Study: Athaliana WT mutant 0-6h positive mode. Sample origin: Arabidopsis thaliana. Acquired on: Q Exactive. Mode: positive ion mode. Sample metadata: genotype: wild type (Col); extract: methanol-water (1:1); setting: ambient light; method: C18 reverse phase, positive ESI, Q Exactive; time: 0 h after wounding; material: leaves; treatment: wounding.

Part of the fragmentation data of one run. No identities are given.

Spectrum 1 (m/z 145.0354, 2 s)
m/z;int
122.0194;100
93.0370;44
97.0080;32
75.0266;26
78.9975;17
99.0444;10
60.9871;10
121.9662;7
62.9297;6
99.0036;5
71.0497;5
84.9601;3
86.0606;3
127.0391;3
60.0450;3
104.0089;3
85.0288;2
103.0505;2

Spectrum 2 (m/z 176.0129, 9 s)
m/z;int
125.0026;100
97.0080;98
78.9976;35
106.9922;34
158.0028;25
176.0133;16
60.9871;7
63.0028;4
147.9691;3
134.0714;3
135.0667;3
122.0193;3
84.9602;3
130.0169;3
93.0452;3
130.0080;2
120.0237;2
148.0184;2

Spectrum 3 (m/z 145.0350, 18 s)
m/z;int
122.0194;100
93.0371;35
97.0080;30
75.0266;20
78.9976;14
60.9871;10
99.0444;10
121.9663;7
84.9601;5
62.9297;5
71.0497;4
86.0605;3
60.0451;3
99.0037;3
85.0289;2
127.0392;2
80.9932;2
104.0091;2

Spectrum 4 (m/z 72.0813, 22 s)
m/z;int
72.0814;100
55.0549;34
57.0579;11
55.0185;6
56.0501;1
53.0392;1
64.0575;1

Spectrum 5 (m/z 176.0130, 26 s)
m/z;int
125.0026;100
97.0080;96
78.9975;38
106.9922;34
158.0027;24
176.0132;13
60.9871;6
147.9691;4
84.9602;3
63.0028;3
56.9655;3
88.9530;3
148.0185;3
72.9377;3
134.0713;2
122.0193;2
149.0820;2
90.9481;2

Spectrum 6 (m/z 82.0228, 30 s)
m/z;int
71.0296;100
62.0245;25
55.0185;12
56.9654;7
80.0581;6
55.0549;5
53.0823;4

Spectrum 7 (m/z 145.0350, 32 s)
m/z;int
122.0194;100
93.0371;43
97.0080;34
75.0267;26
78.9976;16
60.9871;15
99.0445;11
121.9663;8
62.9297;6
84.9602;5
71.0497;4
86.0605;4
60.0450;4
104.0090;3
99.0036;3
85.0290;3
56.9654;2
127.0392;2

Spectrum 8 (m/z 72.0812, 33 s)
m/z;int
72.0814;100
55.0549;41
57.0580;14
55.0185;6
56.0501;1
53.0393;1

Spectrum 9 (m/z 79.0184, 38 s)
m/z;int
56.9655;100
67.5105;27
58.5052;11
79.0218;6
63.9984;5
76.5157;4
79.0184;2
61.0113;1

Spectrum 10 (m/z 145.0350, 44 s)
m/z;int
122.0194;100
93.0371;50
97.0080;30
75.0267;24
78.9976;16
60.9871;13
99.0444;11
121.9663;7
62.9297;6
84.9602;5
71.0497;5
86.0605;4
99.0036;4
127.0391;3
60.0450;3
85.0290;3
104.0090;3
56.9655;2

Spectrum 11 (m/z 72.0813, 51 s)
m/z;int
72.0814;100
55.0549;40
57.0580;12
55.0185;6
56.0502;2
53.0393;1

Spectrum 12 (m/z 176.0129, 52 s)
m/z;int
125.0027;100
97.0080;99
106.9922;39
78.9976;39
158.0028;24
176.0133;16
60.9871;6
89.9642;4
147.9691;4
148.0185;3
130.0169;3
72.9376;3
84.9602;3
120.0238;3
63.0027;3
56.9654;3
134.0713;3
122.0193;2

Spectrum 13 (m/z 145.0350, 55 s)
m/z;int
122.0194;100
93.0371;41
97.0080;30
75.0266;22
78.9976;15
99.0445;12
60.9871;10
121.9663;8
62.9297;6
127.0390;4
99.0037;4
84.9601;4
86.0605;4
71.0497;3
60.0450;2
104.0090;2
85.0289;2
81.0340;2

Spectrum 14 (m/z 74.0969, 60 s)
m/z;int
74.0970;100
56.0501;33
57.0342;11
57.0705;5

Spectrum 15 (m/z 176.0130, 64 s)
m/z;int
97.0080;100
125.0027;96
78.9976;39
106.9922;38
158.0028;23
176.0132;12
60.9871;8
63.0028;5
147.9690;4
89.9641;4
148.0184;3
130.0169;3
122.0195;3
88.9531;3
56.9655;2
111.9687;2
84.9602;2
120.0238;2

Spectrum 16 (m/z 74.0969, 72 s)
m/z;int
74.0970;100
56.0501;34
57.0341;12
57.0705;5

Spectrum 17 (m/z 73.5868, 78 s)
m/z;int
72.0814;100
51.0580;56
58.0658;26
55.0549;12
56.0501;11
70.0657;9
68.0501;3
67.0548;2
65.0736;2
71.0297;1
57.0341;1

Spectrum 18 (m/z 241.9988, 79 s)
m/z;int
218.9834;100
162.9937;52
134.9989;46
190.9886;41
200.9728;24
116.9885;20
144.9832;14
153.0094;10
172.9780;8
98.9781;7
84.9602;5
126.9727;3
86.9932;2
68.9827;2
182.9622;2
218.9480;1
105.0035;1

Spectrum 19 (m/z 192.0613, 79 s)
m/z;int
128.0193;100
100.0247;38
86.9932;33
105.0035;25
68.9827;25
82.0143;18
146.0297;16
110.0089;13
118.0350;11
132.9028;6
84.9602;4
169.0344;3
86.9562;2
104.9080;2
56.9654;2
123.0138;2
163.9944;2
151.0351;2

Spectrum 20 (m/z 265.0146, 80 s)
m/z;int
218.9834;100
162.9936;45
190.9885;38
134.9988;36
200.9728;24
116.9885;19
144.9832;13
172.9779;8
153.0093;7
98.9781;7
126.9726;3
84.9601;2
86.9932;2
182.9621;1
68.9827;1
241.9993;1

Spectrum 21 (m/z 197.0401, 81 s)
m/z;int
128.0193;100
100.0247;39
86.9932;31
68.9827;26
105.0036;22
82.0143;16
146.0297;15
110.0089;13
118.0350;8
56.9654;5
84.9602;3
151.0351;2
179.1066;2
155.9965;2
123.0139;2
169.0283;2
174.0074;1
133.1012;1

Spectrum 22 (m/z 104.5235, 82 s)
m/z;int
86.9932;100
68.9827;52
56.9654;52
84.9602;35
79.0184;16
60.9583;10
102.9705;4
70.0131;4
88.0236;2
86.9562;2
81.0148;2
82.0055;2
86.9644;2
70.0086;1
58.9614;1
83.9762;1

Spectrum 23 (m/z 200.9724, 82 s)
m/z;int
84.9602;100
162.9936;33
56.9654;32
134.9988;32
131.9968;16
190.9885;16
102.9705;14
173.0232;11
155.0126;11
183.0077;11
150.0072;10
153.0093;10
113.9864;9
200.9726;8
116.9885;6
174.0072;6
144.9830;6
116.0020;5

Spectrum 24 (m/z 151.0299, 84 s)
m/z;int
69.9835;100
83.0151;64
129.0199;63
87.9940;44
68.9827;37
111.0096;35
101.0255;33
86.9932;17
82.0143;17
128.0193;14
100.0247;10
83.0175;9
106.0043;9
110.0089;9
111.0123;7
101.0279;6
105.0036;4
147.0302;4

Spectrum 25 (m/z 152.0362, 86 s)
m/z;int
70.9803;100
130.0169;97
84.0118;71
88.9907;68
102.0222;55
112.0065;39
107.0011;18
120.0326;6
148.0273;5
69.9835;4
87.9940;2
100.0247;2
129.0198;2
82.0143;2
101.0255;1
83.0151;1
111.0096;1

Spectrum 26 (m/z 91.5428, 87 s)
m/z;int
71.0297;100
58.9615;82
56.9655;53
82.0143;50
62.0244;30
80.0350;20
59.9616;5
80.0164;5
80.0081;4
79.0185;3
59.0069;3
59.0255;2
58.9985;2
61.8955;2
68.0121;2
61.0720;2

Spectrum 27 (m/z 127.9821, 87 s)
m/z;int
68.9827;100
86.9932;54
82.0143;49
100.0247;39
105.0036;17
110.0089;15
118.0351;4
86.9562;2
53.9178;1
55.9593;1
66.0195;1
57.9095;1

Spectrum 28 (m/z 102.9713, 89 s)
m/z;int
60.9583;100
81.0148;28
56.9654;16
72.0096;9
84.9602;8
85.9635;7
79.0184;3
90.0200;3
72.0284;2
100.0247;2
101.0198;2
71.0296;1

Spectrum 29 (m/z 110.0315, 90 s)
m/z;int
68.9827;100
86.9932;71
82.0143;33
100.0247;28
105.0035;20
87.0158;3
56.9655;3

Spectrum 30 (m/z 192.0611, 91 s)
m/z;int
128.0193;100
68.9827;43
86.9932;36
100.0247;34
82.0143;30
110.0089;24
105.0036;14
146.0296;9
132.9027;5
118.0350;5
84.9602;3
86.9562;2
163.9942;2
104.9081;2
151.0353;2
86.9644;1

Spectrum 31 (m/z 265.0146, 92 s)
m/z;int
218.9834;100
190.9886;39
162.9937;38
134.9989;29
200.9729;27
116.9885;27
144.9832;18
98.9782;16
172.9780;12
126.9727;6
153.0094;3
68.9827;3
154.9673;2
86.9931;2
84.9601;2
182.9624;2
82.9833;1
241.9991;1

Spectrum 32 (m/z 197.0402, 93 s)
m/z;int
128.0194;100
68.9828;35
86.9932;35
100.0247;34
82.0143;25
110.0089;20
105.0036;14
146.0297;10
118.0351;5
56.9654;4
84.9602;3
151.0352;3
169.0282;2
155.9966;2
169.0457;1
123.0139;1

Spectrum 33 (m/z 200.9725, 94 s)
m/z;int
84.9602;100
134.9989;29
162.9936;28
56.9654;26
190.9885;19
113.9864;13
116.9885;12
131.9968;12
155.0126;10
183.0075;10
200.9727;9
173.0233;8
102.9705;8
153.0093;7
144.9831;6
174.0072;5
97.9916;5
98.9781;5

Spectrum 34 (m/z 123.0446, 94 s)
m/z;int
100.0247;100
82.0143;68
56.9654;50
86.9932;24
79.0184;22
68.9827;20
118.0351;16
70.0131;14
105.0035;10
86.9562;7
80.0079;6
86.9644;4
84.0561;4
58.9984;4
107.9275;2
71.0020;2
58.9614;2
52.0476;2

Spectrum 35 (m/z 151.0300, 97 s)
m/z;int
69.9836;100
129.0199;93
87.9940;73
83.0151;62
101.0255;61
111.0096;36
68.9827;33
86.9932;27
106.0043;22
128.0193;19
82.0143;17
100.0247;17
105.0036;11
101.0279;9
83.0175;9
110.0089;7
111.0123;7
147.0300;6

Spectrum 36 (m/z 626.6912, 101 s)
m/z;int
122.9247;100
206.8857;97
290.8468;11
222.9877;1

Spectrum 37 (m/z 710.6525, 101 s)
m/z;int
206.8857;100
122.9247;91
290.8468;19

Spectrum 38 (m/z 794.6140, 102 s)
m/z;int
206.8857;100
122.9247;88
290.8469;37
222.9880;5
94.9300;1

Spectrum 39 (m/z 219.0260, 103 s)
m/z;int
162.9937;100
134.9989;66
190.9887;60
200.9730;41
116.9886;26
84.9603;26
56.9655;25
153.0096;20
98.9781;15
86.9932;10
144.9831;9
150.0073;8
126.9727;8
172.9780;8
177.9733;7
144.8667;6
142.8817;6
113.9113;6

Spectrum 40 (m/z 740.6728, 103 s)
m/z;int
122.9247;100
206.8860;27
336.8429;23
236.9049;20
222.9878;15
320.8658;14
290.9622;13
252.8823;8
181.9616;8
151.9512;6
247.9127;5
374.9245;5
261.9283;4
290.8474;4
94.9303;3
208.9721;3
212.8419;3
320.9733;3

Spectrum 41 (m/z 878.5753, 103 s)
m/z;int
206.8857;100
122.9247;96
290.8469;52
222.9880;46
306.9490;7
374.9366;6
247.9120;5
208.9723;4
181.9615;4
94.9301;3
124.9226;3
682.7966;3
698.1899;2
233.2488;2
224.9860;2
289.1537;2
506.1558;2
290.2125;2

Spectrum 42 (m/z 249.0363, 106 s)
m/z;int
119.0191;100
147.0138;75
101.0087;72
189.0243;50
129.0034;44
143.0189;41
161.0294;26
131.0190;15
221.0506;9
159.0138;8
157.0344;8
239.0610;7
113.0086;7
105.0036;6
173.0293;6
207.0347;5
145.0345;5
137.0295;5

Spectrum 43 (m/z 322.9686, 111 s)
m/z;int
230.9219;100
322.9693;64
222.0291;51
98.9757;39
116.9861;20
158.9963;19
162.9558;18
282.0131;16
110.9757;15
86.0970;12
128.9860;10
170.9962;10
300.0238;8
237.0280;8
177.0070;7
56.9654;7
93.0372;7
85.0070;5

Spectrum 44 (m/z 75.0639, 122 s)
m/z;int
58.0294;100
57.0454;74

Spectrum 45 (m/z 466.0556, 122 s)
m/z;int
365.1050;100
203.0526;40
185.0421;19
381.0785;11
123.9410;4
343.7834;3
180.9746;3
437.7651;3
217.0368;2
98.0910;2
348.3731;2
183.9493;2
299.9320;2
73.0418;2
306.9406;2
140.8641;2
67.0585;2
151.1674;2

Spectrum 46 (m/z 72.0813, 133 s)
m/z;int
72.0814;100
55.0549;49
57.0580;15
55.0185;5
53.0393;2
56.0502;1

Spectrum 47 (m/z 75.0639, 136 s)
m/z;int
58.0294;100
57.0454;67
57.0535;11
56.9654;2

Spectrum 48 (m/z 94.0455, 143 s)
m/z;int
71.0297;100
62.0245;19
80.0350;5
67.0296;4
82.0144;2

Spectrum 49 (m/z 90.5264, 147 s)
m/z;int
56.9654;100
79.0184;9
70.0131;4
88.0236;1

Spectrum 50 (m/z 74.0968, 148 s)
m/z;int
74.0970;100
56.0501;89
57.0341;29
66.9723;5
70.9194;5
53.8146;5
61.2972;4
61.8670;4

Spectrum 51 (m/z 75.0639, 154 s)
m/z;int
58.0294;100
57.0454;76
56.9654;16
58.0532;2
58.0055;2

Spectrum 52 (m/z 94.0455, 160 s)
m/z;int
71.0297;100
62.0244;17
67.0297;8
80.0350;2
72.0318;2
51.0137;1

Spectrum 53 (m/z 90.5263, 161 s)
m/z;int
56.9654;100
79.0184;11
70.0132;4
88.0236;1

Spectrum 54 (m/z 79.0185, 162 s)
m/z;int
56.9654;100
67.5105;32
79.0218;17
63.9983;12
58.5052;10
76.5158;4
61.0113;4
79.0185;3
58.1584;2
74.9758;1
51.4310;1
62.6739;1
61.7438;1
51.2823;1
75.3831;1

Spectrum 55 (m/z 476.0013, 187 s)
m/z;int
278.0366;100
56.9654;67
98.9757;63
260.0260;57
202.0206;44
116.9861;30
185.9895;23
244.0310;19
234.0017;16
220.0311;15
396.0544;15
252.0033;14
97.9678;12
294.0132;11
88.9373;10
118.9473;10
204.0000;8
276.0031;8

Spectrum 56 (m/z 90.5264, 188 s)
m/z;int
56.9654;100
79.0184;12
70.0132;4
72.9377;2
88.0237;2

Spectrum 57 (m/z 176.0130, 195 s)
m/z;int
97.0080;100
125.0027;99
78.9976;45
106.9923;40
158.0028;23
176.0133;15
60.9871;8
147.9691;7
84.9602;6
63.0027;5
56.9655;5
134.0715;4
122.0195;4
111.9686;4
88.9532;4
148.0187;3
70.9803;2
72.9377;2

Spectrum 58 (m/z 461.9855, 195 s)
m/z;int
264.0209;100
188.0051;87
98.9757;86
56.9654;73
246.0105;40
116.9861;32
206.0156;30
237.9875;23
279.9983;21
382.0405;21
134.9787;18
155.9788;16
219.9861;16
230.0158;16
264.0561;15
102.9529;14
88.9373;13
261.9877;11

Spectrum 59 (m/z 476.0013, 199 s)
m/z;int
278.0367;100
98.9758;78
56.9655;71
260.0261;58
202.0208;49
116.9861;33
185.9895;20
244.0312;18
396.0550;17
234.0017;15
220.0313;14
97.9679;13
88.9373;12
252.0033;12
134.9964;9
118.9477;9
276.0035;8
84.9602;8

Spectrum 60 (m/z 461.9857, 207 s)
m/z;int
264.0209;100
98.9758;93
188.0051;93
56.9655;89
116.9861;41
134.9788;37
246.0103;32
206.0157;32
230.0158;25
279.9982;23
237.9877;23
155.9790;20
219.9862;17
219.9773;15
152.9891;15
382.0410;15
261.9873;14
102.9527;13

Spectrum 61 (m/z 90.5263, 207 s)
m/z;int
56.9654;100
79.0184;12
70.0130;3
88.0236;2
72.9376;2

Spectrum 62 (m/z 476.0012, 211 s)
m/z;int
278.0367;100
98.9758;84
56.9654;76
260.0260;63
202.0208;55
116.9861;34
185.9896;28
244.0313;21
88.9373;17
252.0035;15
220.0313;15
234.0020;13
396.0551;13
118.9476;12
204.0003;10
294.0137;10
84.9602;10
134.9964;9

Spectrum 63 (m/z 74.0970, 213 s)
m/z;int
74.0970;100
56.0501;30
57.0341;9
57.0705;5
53.0028;1

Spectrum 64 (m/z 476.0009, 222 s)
m/z;int
278.0366;100
56.9654;75
98.9757;74
260.0260;57
202.0207;51
116.9861;33
185.9895;23
244.0314;18
88.9373;16
220.0312;13
396.0545;12
252.0032;12
234.0017;11
118.9475;11
97.9679;11
276.0031;10
84.9602;9
134.9965;9

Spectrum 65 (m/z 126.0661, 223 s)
m/z;int
84.9602;100
56.9654;16
102.9706;16
120.9810;4
84.0561;4
126.0663;3
71.9524;3
85.0514;2
108.0446;1
109.0399;1
80.0500;1

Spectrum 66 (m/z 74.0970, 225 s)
m/z;int
74.0970;100
56.0501;35
57.0342;11
57.0705;6
50.0055;1

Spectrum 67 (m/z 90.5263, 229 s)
m/z;int
56.9655;100
79.0184;11
70.0133;3
72.9377;1

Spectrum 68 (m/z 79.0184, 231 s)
m/z;int
56.9655;100
67.5105;32
79.0217;14
63.9984;12
58.5053;10
61.0113;2
76.5157;2
79.0184;2
64.3730;2
68.6522;2
58.7103;2

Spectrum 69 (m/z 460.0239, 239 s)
m/z;int
218.0277;100
262.0590;74
380.0805;59
204.0537;43
186.0432;22
119.0191;11
236.0257;11
168.0452;11
140.0555;10
131.0189;9
244.0486;9
200.0172;9
217.0378;8
184.0402;7
101.0086;7
158.0661;7
220.0484;7
278.0363;7

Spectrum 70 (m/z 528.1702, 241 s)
m/z;int
196.0459;100
132.0478;43
71.9908;14
87.0268;13
174.8862;11
85.0112;5
128.0530;5
55.0550;5
61.0114;5
130.0323;4
85.0290;4
114.0375;4
358.0983;3
98.0606;2
103.0581;2
82.0656;2
70.0658;2
101.9851;2

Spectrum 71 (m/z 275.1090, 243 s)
m/z;int
174.9913;100
275.1097;81
193.0018;46
56.9654;44
110.9756;37
128.9860;30
156.9807;21
146.9963;10

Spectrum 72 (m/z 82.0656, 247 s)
m/z;int
53.0028;100
71.0297;89
53.9981;18
62.0244;13
82.0656;13
67.9898;12
55.0549;8
67.0422;4
54.0106;4
55.0185;3

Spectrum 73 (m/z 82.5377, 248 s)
m/z;int
71.0297;100
62.0244;21
53.0028;8
80.0349;5
55.0549;3
53.9981;2
56.0502;1

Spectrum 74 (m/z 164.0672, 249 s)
m/z;int
122.0194;100
97.0080;17
100.0247;14
78.9976;8
60.9871;7
118.0351;6
99.0036;4
56.9654;3
143.0189;3
119.0191;2
104.0088;2
82.0143;2
161.0296;2
132.0074;2
101.0088;2
80.9931;2
145.0350;1
118.0102;1
